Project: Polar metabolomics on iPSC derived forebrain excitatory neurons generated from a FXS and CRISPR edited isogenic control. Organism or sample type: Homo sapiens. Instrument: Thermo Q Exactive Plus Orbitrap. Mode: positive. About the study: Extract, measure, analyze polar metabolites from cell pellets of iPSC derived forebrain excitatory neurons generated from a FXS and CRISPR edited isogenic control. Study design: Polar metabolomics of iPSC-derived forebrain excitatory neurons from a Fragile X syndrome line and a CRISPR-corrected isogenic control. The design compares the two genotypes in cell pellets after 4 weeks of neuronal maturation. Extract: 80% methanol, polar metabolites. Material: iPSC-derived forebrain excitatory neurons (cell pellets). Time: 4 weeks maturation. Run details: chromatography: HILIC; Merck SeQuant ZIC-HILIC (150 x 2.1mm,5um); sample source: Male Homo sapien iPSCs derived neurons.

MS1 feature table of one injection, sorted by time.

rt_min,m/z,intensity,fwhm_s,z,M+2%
4.08,168.113,7.3e4,136,-,-
4.08,166.975,6.8e4,74,-,-
4.08,113.091,6.2e4,129,-,-
4.08,141.983,3.6e4,10,-,-
4.10,233.152,5.9e4,25,-,-
4.10,227.103,4.7e4,29,-,-
4.10,176.107,4.3e4,44,-,-
4.10,95.086,3.9e4,10,-,-
4.10,226.107,3.8e4,54,-,-
4.13,118.092,7.5e4,9,-,-
4.13,209.102,6.1e4,41,-,-
4.13,236.091,5.5e4,26,-,-
4.13,208.154,3.4e4,13,-,-
4.15,157.988,4.8e4,88,-,-
4.15,164.930,4.4e4,25,-,-
4.15,240.171,4.1e4,22,-,-
4.15,149.096,4.1e4,7,-,-
4.15,112.095,3.3e4,10,-,-
4.18,212.033,9.1e4,72,-,-
4.18,99.067,6.8e4,100,-,-
4.18,132.121,4.2e4,30,-,-
4.18,252.025,3.7e4,15,-,-
4.20,156.102,1.2e5,29,-,-
4.20,127.050,8.9e4,159,-,-
4.20,173.081,6.0e4,23,-,-
4.20,195.113,5.0e4,39,-,-
4.20,193.122,4.9e4,28,-,-
4.20,102.055,4.9e4,13,-,-
4.20,110.097,4.7e4,59,-,-
4.20,169.142,4.5e4,22,-,-
4.20,189.123,4.1e4,36,-,-
4.20,264.196,4.0e4,9,-,-
4.20,105.070,3.8e4,10,-,-
4.20,184.133,3.6e4,15,-,-
4.20,163.075,3.5e4,15,-,-
4.20,111.044,3.2e4,9,-,-
4.20,706.537,3.1e4,9,-,-
4.20,190.134,2.4e4,12,-,-
4.23,70.066,1.6e5,129,-,-
4.23,144.927,1.1e5,87,-,-
4.23,89.108,6.1e4,90,-,-
4.23,141.051,4.2e4,38,-,-
4.23,182.190,3.7e4,19,-,-
4.23,163.087,3.4e4,17,-,-
4.25,256.093,8.9e4,25,-,-
4.25,192.088,4.7e4,25,-,-
4.25,208.170,4.6e4,62,-,-
4.25,82.066,3.8e4,30,-,-
4.27,74.061,1.8e5,108,-,-
4.30,155.093,7.0e4,96,-,-
4.30,163.133,4.4e4,26,-,-
4.30,108.056,4.3e4,33,-,-
4.30,147.055,3.7e4,19,-,-
4.30,212.105,3.2e4,10,-,-
4.32,268.104,4.1e5,20,1,-
4.32,257.149,2.1e5,23,-,-
4.32,87.056,1.6e5,146,-,-
4.32,142.086,1.4e5,91,-,-
4.32,178.072,6.3e4,46,-,-
4.32,180.113,6.0e4,88,-,-
4.32,201.160,5.1e4,83,-,-
4.32,164.070,5.1e4,91,-,-
4.32,185.128,4.9e4,22,-,-
4.32,227.103,4.8e4,20,-,-
4.32,274.910,4.2e4,10,-,-
4.32,124.112,3.8e4,16,-,-
4.32,228.196,3.8e4,13,-,-
4.32,194.137,2.9e4,20,-,-
4.35,128.071,3.9e5,26,-,-
4.35,122.071,2.6e5,186,-,-
4.35,277.199,2.0e5,168,-,-
4.35,126.103,1.2e5,146,-,-
4.35,284.197,6.5e4,74,-,-
4.35,234.918,5.9e4,67,-,-
4.35,165.102,5.4e4,104,-,-
4.35,296.051,4.8e4,25,-,-
4.35,125.090,4.0e4,25,-,-
4.35,220.169,3.6e4,16,-,-
4.35,207.124,3.4e4,6,-,-
4.35,149.060,3.2e4,9,-,-
4.37,140.082,2.7e5,150,-,-
4.37,141.066,1.1e5,106,-,-
4.37,118.082,9.3e4,90,-,-
4.37,104.104,8.4e4,17,-,-
4.37,455.185,4.3e4,13,-,-
4.40,184.108,5.7e4,19,-,-
4.40,169.108,5.6e4,106,-,-
4.40,158.986,4.9e4,96,-,-
4.40,225.123,3.3e4,10,-,-
4.42,125.071,2.7e5,117,-,-
4.42,70.066,1.8e5,7,-,-
4.42,84.081,1.4e5,153,-,-
4.42,145.134,1.3e5,147,-,-
4.42,139.087,1.1e5,114,-,-
4.42,212.084,6.1e4,52,-,-
4.42,165.139,5.3e4,49,-,-
4.42,116.082,5.2e4,17,-,-
4.42,156.138,5.0e4,104,-,-
4.42,96.064,4.8e4,59,-,-
4.42,185.092,4.3e4,29,-,-
4.42,550.628,3.9e4,22,-,-
4.42,521.512,3.6e4,6,-,-
4.42,335.157,3.2e4,6,-,-
4.42,178.061,2.8e4,12,-,-
4.42,128.090,2.8e4,12,-,-
4.44,180.102,3.4e5,25,1,-
4.44,200.081,1.9e5,10,-,-
4.44,191.048,1.6e5,20,-,-
4.44,150.103,1.2e5,184,-,-
4.44,138.103,1.1e5,150,-,-
4.44,169.097,6.5e4,124,-,-
4.44,160.034,5.7e4,23,-,-
4.44,112.040,4.9e4,30,-,-
4.44,187.098,4.6e4,42,-,-
4.44,187.116,4.4e4,22,-,-
4.44,152.107,4.4e4,39,-,-
4.44,183.088,4.2e4,14,-,-
4.47,244.098,1.3e5,23,-,-
4.47,222.085,1.1e5,17,-,-
4.47,117.066,7.0e4,107,-,-
4.47,703.574,4.7e4,14,-,-
4.47,129.055,3.9e4,28,-,-
4.47,254.139,3.2e4,13,-,-
4.49,134.027,4.8e5,16,-,-
4.49,183.077,1.0e5,25,-,-
4.49,141.102,8.6e4,143,-,-
4.49,236.128,6.4e4,64,-,-
4.49,205.108,5.6e4,91,-,-
4.49,167.154,5.6e4,35,-,-
4.49,245.149,5.5e4,85,-,-
4.49,197.128,5.3e4,45,-,-
4.49,131.126,4.8e4,26,-,-
4.49,161.082,4.6e4,22,-,-
4.49,238.107,4.5e4,7,-,-
4.49,227.139,3.9e4,13,-,-
4.49,200.001,3.6e4,9,-,-
4.49,89.060,3.6e4,14,-,-
4.49,142.061,3.6e4,16,-,-
4.49,125.038,3.5e4,9,-,-
4.49,124.041,3.4e4,10,-,-
4.52,88.022,3.2e5,23,-,-
4.52,258.133,1.3e5,27,-,-
4.52,108.056,4.9e4,16,-,-
4.52,211.108,4.8e4,12,-,-
4.54,284.207,3.9e5,9,-,-
4.54,305.124,2.3e5,23,-,-
4.54,155.154,1.5e5,109,-,-
4.54,182.081,1.5e5,27,-,-
4.54,201.089,1.1e5,17,-,-
4.54,168.077,7.4e4,67,-,-
4.54,70.065,5.4e4,12,-,-
4.54,164.107,5.0e4,29,-,-
4.54,135.081,5.0e4,41,-,-
4.54,149.096,4.9e4,35,-,-
4.54,267.195,4.4e4,38,-,-
4.54,343.306,4.3e4,23,-,-
4.54,102.055,3.6e4,20,-,-
4.54,421.173,3.6e4,33,-,-
4.56,264.082,2.0e5,22,-,-
4.56,405.199,1.2e5,94,-,-
4.56,138.055,1.1e5,120,-,-
4.56,201.088,7.3e4,22,-,-
4.56,96.056,6.6e4,35,-,-
4.56,259.190,5.9e4,52,-,-
4.56,231.120,5.6e4,20,-,-
4.56,91.095,5.4e4,119,-,-
4.56,192.088,3.9e4,16,-,-
4.59,134.118,3.9e5,16,-,-
4.59,136.087,3.0e5,145,-,-
4.59,70.066,2.5e5,26,-,-
4.59,137.082,2.2e5,88,-,-
4.59,139.123,1.7e5,201,-,-
4.59,97.992,1.4e5,90,-,-
4.59,164.067,8.2e4,101,-,-
4.59,153.066,7.5e4,55,-,-
4.59,200.065,6.1e4,14,-,-
4.59,149.071,5.5e4,35,-,-
4.59,144.138,5.4e4,23,-,-
4.59,226.107,5.1e4,25,-,-
4.59,111.067,4.8e4,87,-,-
4.59,246.114,4.6e4,12,-,-
4.59,159.100,4.4e4,17,-,-
4.59,162.091,3.7e4,14,-,-
4.61,72.081,4.8e5,14,-,-
4.61,124.087,4.2e5,94,-,-
4.61,184.097,4.0e5,25,-,-
4.61,90.055,2.3e5,25,-,-
4.61,200.099,2.1e5,25,-,-
4.61,85.077,2.1e5,145,-,-
4.61,200.083,2.0e5,17,-,-
4.61,179.093,1.3e5,106,-,-
4.61,118.090,1.0e5,25,-,-
4.61,181.108,7.9e4,30,-,-
4.61,167.118,7.1e4,33,-,-
4.61,200.120,6.6e4,13,-,-
4.61,113.082,6.1e4,62,-,-
4.61,141.077,5.9e4,35,-,-
4.61,98.080,5.6e4,42,-,-
4.61,168.102,5.1e4,97,-,-
4.61,155.090,4.8e4,22,-,-
